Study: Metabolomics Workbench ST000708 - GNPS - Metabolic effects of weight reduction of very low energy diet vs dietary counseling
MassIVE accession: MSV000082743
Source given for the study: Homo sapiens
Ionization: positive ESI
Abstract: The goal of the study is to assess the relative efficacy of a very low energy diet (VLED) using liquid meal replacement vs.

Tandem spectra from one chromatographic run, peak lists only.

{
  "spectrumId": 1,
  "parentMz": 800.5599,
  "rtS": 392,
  "mz_values": [184.0730, 742.5750],
  "intensity_values": [12, 100]
}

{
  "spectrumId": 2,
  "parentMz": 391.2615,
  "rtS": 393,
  "mz_values": [57.0730, 71.0882, 113.1343, 121.0284, 149.0232, 167.0350, 261.1486, 279.1592, 319.1950],
  "intensity_values": [2, 2, 2, 3, 100, 12, 1, 6, 1]
}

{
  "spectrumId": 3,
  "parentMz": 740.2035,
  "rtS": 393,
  "mz_values": [67.0568, 184.0661, 307.2577, 313.2566, 313.2704, 599.4833, 599.5087],
  "intensity_values": [18, 31, 23, 6, 20, 16, 100]
}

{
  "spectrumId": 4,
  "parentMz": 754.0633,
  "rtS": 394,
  "mz_values": [86.0966, 146.9785, 184.0752, 279.2750, 327.2923, 559.5034, 579.5134, 579.5588, 580.5361, 580.5618, 581.5358, 599.4914, 601.5182, 613.5175, 695.5159, 705.4506, 705.4816, 705.5038, 706.4892, 706.5250, 742.5273, 742.5784, 742.6398, 743.5817, 744.5734, 744.6018, 754.0618],
  "intensity_values": [1, 2, 18, 2, 9, 2, 1, 1, 24, 4, 23, 2, 1, 100, 6, 2, 7, 1, 4, 1, 3, 48, 2, 45, 13, 6, 4]
}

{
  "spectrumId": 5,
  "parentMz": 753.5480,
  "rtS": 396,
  "mz_values": [371.2364, 570.5209, 579.5408, 580.5382, 584.5087, 612.5407, 694.5065, 753.5510],
  "intensity_values": [1, 2, 6, 100, 7, 4, 5, 61]
}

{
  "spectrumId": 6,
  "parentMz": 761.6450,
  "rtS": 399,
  "mz_values": [86.0977, 124.9997, 184.0729, 185.0755, 497.3425, 759.1596],
  "intensity_values": [3, 8, 100, 40, 2, 14]
}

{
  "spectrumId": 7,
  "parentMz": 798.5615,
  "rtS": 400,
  "mz_values": [184.0720, 391.2876, 695.4335, 738.4749, 739.4682, 762.4785, 796.0301],
  "intensity_values": [100, 4, 5, 86, 20, 3, 4]
}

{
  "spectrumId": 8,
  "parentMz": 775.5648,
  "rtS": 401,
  "mz_values": [292.3034, 293.3063, 385.2737, 386.2773, 390.2779, 391.2798, 508.2858, 509.2840, 634.5281, 732.4937, 757.5295, 760.5892, 768.5821, 768.6106],
  "intensity_values": [6, 3, 81, 100, 55, 40, 4, 10, 55, 3, 7, 5, 3, 4]
}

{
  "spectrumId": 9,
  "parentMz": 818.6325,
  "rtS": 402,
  "mz_values": [184.0728, 760.5833],
  "intensity_values": [37, 100]
}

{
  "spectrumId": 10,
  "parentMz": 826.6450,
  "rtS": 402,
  "mz_values": [184.0726, 768.5895, 826.6426],
  "intensity_values": [10, 100, 20]
}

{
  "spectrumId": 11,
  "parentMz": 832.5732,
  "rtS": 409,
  "mz_values": [146.9811, 184.0715, 603.5324, 627.5218, 649.5193, 772.5170, 773.5079, 773.5598, 774.5880, 774.6132, 786.5974, 787.6212, 832.5770],
  "intensity_values": [1, 1, 1, 1, 12, 1, 12, 1, 2, 1, 5, 1, 100]
}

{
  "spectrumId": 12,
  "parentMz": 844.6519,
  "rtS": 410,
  "mz_values": [184.0727, 786.5996, 844.6483],
  "intensity_values": [12, 100, 24]
}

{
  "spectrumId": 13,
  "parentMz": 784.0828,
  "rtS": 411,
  "mz_values": [125.0042, 184.0760, 668.3307, 725.5173, 726.5575, 759.5779, 760.6072],
  "intensity_values": [9, 100, 7, 7, 30, 53, 23]
}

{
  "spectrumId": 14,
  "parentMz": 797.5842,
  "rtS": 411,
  "mz_values": [146.9810, 184.0728, 185.0752, 186.0765, 502.3295, 603.5400, 614.5294, 625.4919, 625.5173, 628.5273, 651.5361, 653.5385, 654.5278, 654.5755, 655.5505, 656.5401, 656.5623, 738.5219, 749.5067, 750.5032, 786.5987, 787.5699, 787.6034],
  "intensity_values": [2, 39, 5, 2, 3, 3, 4, 1, 9, 2, 1, 2, 2, 2, 2, 2, 7, 2, 15, 2, 100, 2, 9]
}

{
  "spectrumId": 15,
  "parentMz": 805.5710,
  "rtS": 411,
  "mz_values": [184.0715, 267.2785, 413.2753, 414.2687, 502.3257, 503.3361, 504.3340, 506.3603, 603.5252, 603.5460, 609.2112, 636.5481, 663.4218, 663.4318, 663.4612, 663.9528, 665.4467, 668.3016, 718.5584, 718.5803, 746.5350, 776.0546, 786.6042, 786.6298, 805.5723],
  "intensity_values": [2, 1, 1, 1, 12, 1, 1, 10, 1, 5, 1, 1, 1, 2, 2, 3, 2, 1, 3, 2, 1, 2, 4, 1, 100]
}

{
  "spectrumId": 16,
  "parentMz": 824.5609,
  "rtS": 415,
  "mz_values": [184.0728, 361.2773, 441.2217, 764.4857, 765.4968, 768.5842, 821.9611],
  "intensity_values": [60, 3, 3, 100, 6, 5, 4]
}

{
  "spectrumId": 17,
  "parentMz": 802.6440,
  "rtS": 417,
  "mz_values": [184.0724, 387.2880, 416.2925, 603.5338, 744.5867],
  "intensity_values": [13, 2, 1, 9, 100]
}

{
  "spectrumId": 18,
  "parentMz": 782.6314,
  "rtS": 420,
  "mz_values": [184.0727, 459.2183, 627.5329, 641.5494, 723.4799, 739.4559, 780.0804],
  "intensity_values": [100, 3, 10, 8, 4, 19, 3]
}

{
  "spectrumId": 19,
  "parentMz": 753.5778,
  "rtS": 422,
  "mz_values": [279.2689, 363.2894, 364.2628, 364.2903, 365.2644, 389.3033, 390.3067, 391.2799, 486.2951, 487.3027, 513.3156, 611.5396, 612.5431, 735.5494, 751.1501],
  "intensity_values": [3, 46, 26, 52, 20, 56, 100, 24, 3, 4, 5, 5, 66, 8, 3]
}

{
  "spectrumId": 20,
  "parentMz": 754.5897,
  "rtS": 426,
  "mz_values": [227.1268, 279.2669, 280.2730, 363.2876, 364.2611, 365.2647, 366.2685, 389.3055, 390.3076, 391.3123, 481.3561, 483.3617, 509.3822, 512.3203, 513.3166, 514.3227, 549.4868, 611.5347, 612.5425, 613.5499, 719.5758, 736.5518],
  "intensity_values": [2, 2, 2, 2, 19, 23, 12, 26, 59, 39, 5, 2, 2, 2, 4, 2, 2, 3, 4, 100, 4, 4]
}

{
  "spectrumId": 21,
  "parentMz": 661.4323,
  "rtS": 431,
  "mz_values": [381.1266, 437.1895, 493.2531, 493.2858, 549.2979, 549.3180, 605.3666, 605.4029, 613.6130, 661.4397],
  "intensity_values": [2, 5, 13, 2, 7, 11, 20, 5, 1, 100]
}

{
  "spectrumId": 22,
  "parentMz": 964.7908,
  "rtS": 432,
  "mz_values": [413.2654, 574.5150, 964.7924],
  "intensity_values": [16, 100, 51]
}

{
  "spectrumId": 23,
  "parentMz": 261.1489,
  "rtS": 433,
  "mz_values": [98.9755, 99.9728, 99.9838, 140.0038, 141.0414, 141.0537, 159.0369, 160.0390, 160.0544, 173.1152, 201.0936, 226.1501, 244.1268, 261.1461],
  "intensity_values": [100, 7, 10, 39, 49, 8, 8, 48, 9, 9, 10, 5, 22, 17]
}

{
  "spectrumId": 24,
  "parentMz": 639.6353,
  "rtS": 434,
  "mz_values": [88.1125, 534.5281, 552.5250, 622.3994, 637.5970],
  "intensity_values": [100, 22, 29, 23, 8]
}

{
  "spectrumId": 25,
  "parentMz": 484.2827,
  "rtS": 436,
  "mz_values": [155.0100, 441.2555],
  "intensity_values": [30, 100]
}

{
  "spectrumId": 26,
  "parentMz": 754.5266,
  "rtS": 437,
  "mz_values": [203.1780, 295.3165, 308.3037, 337.2740, 361.2742, 362.2771, 363.2787, 365.3055, 390.2786, 392.2917, 393.2940, 394.2986, 418.3075, 485.2837, 486.2888, 611.5398, 612.5436, 613.5526, 736.5539, 752.1703],
  "intensity_values": [2, 3, 3, 5, 27, 48, 35, 6, 3, 20, 35, 18, 4, 4, 4, 3, 3, 100, 5, 3]
}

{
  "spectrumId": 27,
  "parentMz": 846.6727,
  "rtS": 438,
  "mz_values": [184.0723, 578.3577, 705.5721, 759.5853, 764.5128, 788.6152, 811.6318, 843.9545],
  "intensity_values": [23, 1, 3, 2, 2, 100, 2, 2]
}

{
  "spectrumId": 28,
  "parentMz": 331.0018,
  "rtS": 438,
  "mz_values": [91.0585, 92.0599, 98.9841, 100.9856, 149.0179, 150.0229, 150.0328, 174.9944, 176.9868, 252.9881, 255.0002],
  "intensity_values": [4, 2, 100, 5, 14, 3, 14, 28, 31, 22, 36]
}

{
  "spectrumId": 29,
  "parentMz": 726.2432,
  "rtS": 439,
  "mz_values": [335.1226, 337.2755, 390.2695, 479.1112, 585.5130, 709.5682],
  "intensity_values": [19, 100, 27, 8, 42, 83]
}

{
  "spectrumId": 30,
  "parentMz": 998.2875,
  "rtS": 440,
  "mz_values": [221.0864, 223.0593, 266.9991, 281.0508, 297.0829, 341.0191, 341.0448, 355.0731, 371.0986, 429.0858, 429.1513, 445.1250, 445.1428, 503.0811, 503.1109, 519.1346, 577.1246, 648.5421, 725.1731, 963.2136, 963.2500, 963.2853, 998.2863],
  "intensity_values": [1, 1, 4, 6, 4, 5, 1, 15, 13, 14, 1, 6, 1, 1, 10, 1, 1, 1, 1, 1, 10, 2, 100]
}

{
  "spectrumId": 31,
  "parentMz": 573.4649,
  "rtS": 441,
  "mz_values": [59.0637, 299.2370, 300.2311, 355.2935, 356.2812, 383.3315, 384.3181, 412.3501, 440.3826, 467.4195, 468.4141, 496.4742],
  "intensity_values": [96, 22, 81, 32, 16, 33, 100, 56, 54, 28, 69, 9]
}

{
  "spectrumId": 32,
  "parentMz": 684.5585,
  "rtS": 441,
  "mz_values": [145.0986, 149.1266, 189.1642, 215.1778, 253.1972, 285.2257, 295.2487, 313.2466, 313.2638, 337.2721, 386.0546, 387.2868, 387.3133, 411.3037, 567.2701, 580.5618, 624.3329, 624.3553, 625.3525, 643.2833, 643.3012, 643.3350, 649.4998, 649.5280, 667.3810, 667.5295, 667.5688, 684.5611],
  "intensity_values": [4, 2, 3, 3, 2, 3, 6, 4, 2, 28, 3, 16, 2, 5, 2, 2, 22, 2, 2, 7, 16, 5, 8, 6, 2, 32, 4, 100]
}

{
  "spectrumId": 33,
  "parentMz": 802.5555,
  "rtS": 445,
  "mz_values": [184.0723, 185.0779, 186.0719, 219.1727, 220.1747, 220.1906, 603.5427, 639.6056, 661.5565, 759.5029, 759.5324, 785.5312, 799.5675, 800.0354, 800.0642, 802.5579],
  "intensity_values": [60, 5, 3, 16, 8, 3, 2, 4, 4, 5, 13, 6, 2, 5, 3, 100]
}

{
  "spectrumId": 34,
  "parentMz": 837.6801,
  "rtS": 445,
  "mz_values": [124.9958, 184.0718, 225.0976, 266.9979, 357.0662, 371.1005, 372.0937, 388.2942, 431.0797, 468.2857, 613.5482, 632.5592, 652.5062, 652.5449, 654.5465, 654.5718, 734.5118, 736.5694, 750.5535, 777.5308, 777.5665, 778.5400, 778.5648, 778.5993, 779.5877, 802.6245, 819.6844, 837.6804],
  "intensity_values": [2, 21, 2, 1, 1, 1, 1, 1, 1, 27, 5, 1, 3, 2, 2, 2, 3, 7, 1, 11, 5, 5, 1, 6, 2, 1, 2, 100]
}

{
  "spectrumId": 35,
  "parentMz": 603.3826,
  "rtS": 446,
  "mz_values": [88.1124, 89.1190, 264.2675, 282.2879, 493.4178, 601.6154],
  "intensity_values": [100, 9, 36, 21, 28, 8]
}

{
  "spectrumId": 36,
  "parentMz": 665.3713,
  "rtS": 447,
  "mz_values": [159.0809, 187.1098, 215.1438, 241.0636, 245.0927, 259.0719, 264.2682, 271.1978, 279.1150, 282.2784, 297.1212, 305.0319, 315.1312, 353.1891, 417.1589, 429.2159, 485.2813, 511.1964, 518.5381, 530.5268, 548.5391, 549.2545, 566.5535, 567.2617, 605.3152, 605.4315, 623.3281, 665.3713],
  "intensity_values": [4, 2, 8, 2, 2, 3, 32, 3, 4, 6, 3, 2, 3, 2, 2, 2, 3, 7, 2, 5, 100, 4, 36, 44, 24, 2, 43, 33]
}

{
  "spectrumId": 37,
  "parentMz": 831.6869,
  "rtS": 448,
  "mz_values": [184.0735, 185.0702, 266.1658, 384.1910, 387.2789, 445.3275, 465.3273, 574.4958, 588.5428, 690.5247, 690.5710, 708.5436, 744.5792, 771.6184, 773.5652, 773.6249, 774.0599, 793.4947, 793.5208, 831.6860],
  "intensity_values": [13, 1, 1, 1, 1, 2, 1, 1, 2, 1, 1, 1, 3, 1, 1, 26, 1, 2, 2, 100]
}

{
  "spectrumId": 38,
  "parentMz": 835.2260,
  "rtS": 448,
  "mz_values": [184.0704, 207.0316, 223.0591, 266.9978, 267.9981, 281.0533, 282.0565, 297.0847, 341.0164, 342.0207, 355.0737, 355.0974, 356.0712, 371.1012, 372.1037, 429.0887, 430.0960, 445.1213, 445.1441, 446.1240, 504.1192, 652.6071, 715.4490, 748.6331, 776.5485, 776.5924, 805.5250, 835.2207],
  "intensity_values": [1, 1, 3, 2, 1, 5, 2, 1, 4, 1, 10, 1, 9, 14, 14, 5, 4, 4, 1, 4, 1, 1, 1, 3, 1, 1, 1, 100]
}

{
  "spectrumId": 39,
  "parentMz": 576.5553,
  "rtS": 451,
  "mz_values": [59.0620, 89.0616, 102.1251, 107.0702, 121.0755, 133.0847, 151.0921, 165.0937, 177.1078, 177.1256, 195.1230, 233.1883, 277.2078, 277.2269, 377.3289, 391.3234, 391.3412, 513.2562, 531.4393, 558.5749, 559.3491, 559.3707, 559.3998, 574.6658, 575.0465, 576.5541],
  "intensity_values": [1, 4, 2, 1, 1, 4, 2, 2, 1, 1, 27, 1, 1, 1, 3, 1, 2, 1, 2, 1, 1, 3, 3, 1, 1, 100]
}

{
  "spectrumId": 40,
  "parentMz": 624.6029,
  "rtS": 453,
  "mz_values": [59.0642, 81.0735, 149.1388, 264.2676, 325.2408, 326.3012, 327.2514, 327.2855, 353.2670, 379.2820, 379.2943, 407.3076, 407.3216, 409.3280, 437.3568, 463.3866, 491.3876, 491.4142, 519.4353, 519.4831, 537.3121, 547.4708, 575.5188, 589.5165, 607.5192, 607.5519, 622.5475, 624.6027],
  "intensity_values": [12, 2, 3, 9, 3, 3, 19, 4, 10, 2, 5, 3, 15, 2, 6, 11, 3, 4, 7, 3, 4, 15, 3, 9, 3, 15, 5, 100]
}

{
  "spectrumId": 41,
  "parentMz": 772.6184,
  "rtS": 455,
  "mz_values": [184.0723, 504.3477, 631.5644, 770.1638, 772.6176],
  "intensity_values": [14, 1, 12, 1, 100]
}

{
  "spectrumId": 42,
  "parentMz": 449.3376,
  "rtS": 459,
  "mz_values": [59.0624, 449.3376],
  "intensity_values": [91, 100]
}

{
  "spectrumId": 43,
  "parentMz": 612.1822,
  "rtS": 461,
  "mz_values": [147.0652, 207.0480, 221.0830, 222.0807, 223.0798, 267.0035, 268.0016, 268.9910, 281.0474, 281.0817, 283.0433, 313.2702, 314.2713, 327.9746, 338.2809, 339.2793, 341.3066, 355.0721, 356.0679, 357.0706, 401.9898, 402.9820, 417.0401, 489.0532, 576.5140, 577.5090, 610.2391, 612.1827],
  "intensity_values": [2, 2, 2, 2, 2, 6, 3, 2, 3, 1, 2, 5, 3, 2, 4, 4, 3, 14, 10, 27, 2, 3, 2, 2, 4, 20, 2, 100]
}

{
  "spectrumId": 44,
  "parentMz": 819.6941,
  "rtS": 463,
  "mz_values": [184.0719, 219.1735, 366.2736, 429.2506, 461.3653, 489.3600, 528.4158, 589.4266, 589.4609, 591.5668, 606.5923, 617.4315, 634.5835, 634.6056, 636.6204, 661.4724, 677.4597, 732.5891, 745.6172, 759.5142, 760.5951, 760.6313, 760.6614, 761.5433, 773.5996, 802.5840, 802.6283, 802.6656],
  "intensity_values": [21, 100, 12, 17, 6, 15, 8, 7, 7, 11, 15, 13, 7, 12, 36, 31, 37, 25, 6, 9, 18, 38, 6, 8, 21, 23, 13, 10]
}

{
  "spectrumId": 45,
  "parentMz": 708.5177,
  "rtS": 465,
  "mz_values": [88.1133, 495.2648, 551.3215, 551.3366, 607.3652, 607.3939, 662.5344, 663.4535, 667.2402, 673.5367],
  "intensity_values": [14, 38, 9, 17, 16, 36, 9, 100, 9, 3]
}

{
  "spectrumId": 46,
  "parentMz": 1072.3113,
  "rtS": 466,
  "mz_values": [266.9984, 281.0523, 341.0140, 355.0689, 371.1034, 415.0325, 429.0847, 445.1201, 503.1016, 503.1288, 519.1228, 519.1472, 577.0908, 651.1418, 1012.5753, 1012.6385, 1037.2595, 1037.3051, 1072.3053],
  "intensity_values": [2, 3, 3, 12, 10, 2, 10, 9, 3, 1, 1, 2, 1, 1, 2, 1, 10, 3, 100]
}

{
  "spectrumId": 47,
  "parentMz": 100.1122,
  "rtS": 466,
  "mz_values": [53.0428, 54.8910, 55.0572, 58.0348, 58.0667, 58.0770, 59.0506, 83.0873, 100.1137],
  "intensity_values": [5, 4, 100, 2, 6, 1, 1, 96, 96]
}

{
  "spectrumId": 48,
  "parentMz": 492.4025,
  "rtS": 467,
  "mz_values": [60.0825, 100.1138, 101.8932, 102.1294, 251.0415, 307.1074, 363.1698, 391.2680, 391.3001, 419.2346, 475.2951, 492.4048],
  "intensity_values": [1, 2, 1, 100, 5, 9, 17, 3, 2, 15, 20, 44]
}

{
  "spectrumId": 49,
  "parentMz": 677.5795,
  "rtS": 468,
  "mz_values": [59.0629, 579.5350, 617.1534, 617.1821, 677.5754],
  "intensity_values": [17, 75, 13, 20, 100]
}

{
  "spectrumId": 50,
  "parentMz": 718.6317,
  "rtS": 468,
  "mz_values": [88.1125, 100.1155, 100.1243, 184.0768, 313.2740, 313.2884, 319.1905, 319.1992, 327.2934, 341.3022, 375.2483, 406.3143, 577.5090, 577.5395, 603.5032, 603.5383, 603.5989, 611.2239, 611.2710, 658.4803, 701.5092, 718.6351],
  "intensity_values": [1, 15, 2, 1, 5, 2, 4, 2, 2, 4, 3, 2, 2, 4, 2, 29, 4, 4, 3, 16, 4, 100]
}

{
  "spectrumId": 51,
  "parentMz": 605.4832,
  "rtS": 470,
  "mz_values": [159.0753, 197.1303, 213.1625, 215.1425, 223.0495, 223.0712, 241.0609, 243.1719, 249.1076, 267.1187, 271.2035, 279.1128, 297.1252, 335.1772, 343.0726, 361.0940, 383.3158, 399.1466, 405.3004, 439.3727, 461.3564, 493.1895, 517.4104, 549.2442, 549.2827, 556.4839, 603.3781, 605.4752],
  "intensity_values": [1, 1, 1, 2, 3, 1, 1, 1, 1, 1, 5, 11, 2, 8, 2, 1, 1, 1, 2, 2, 1, 1, 1, 3, 1, 1, 1, 100]
}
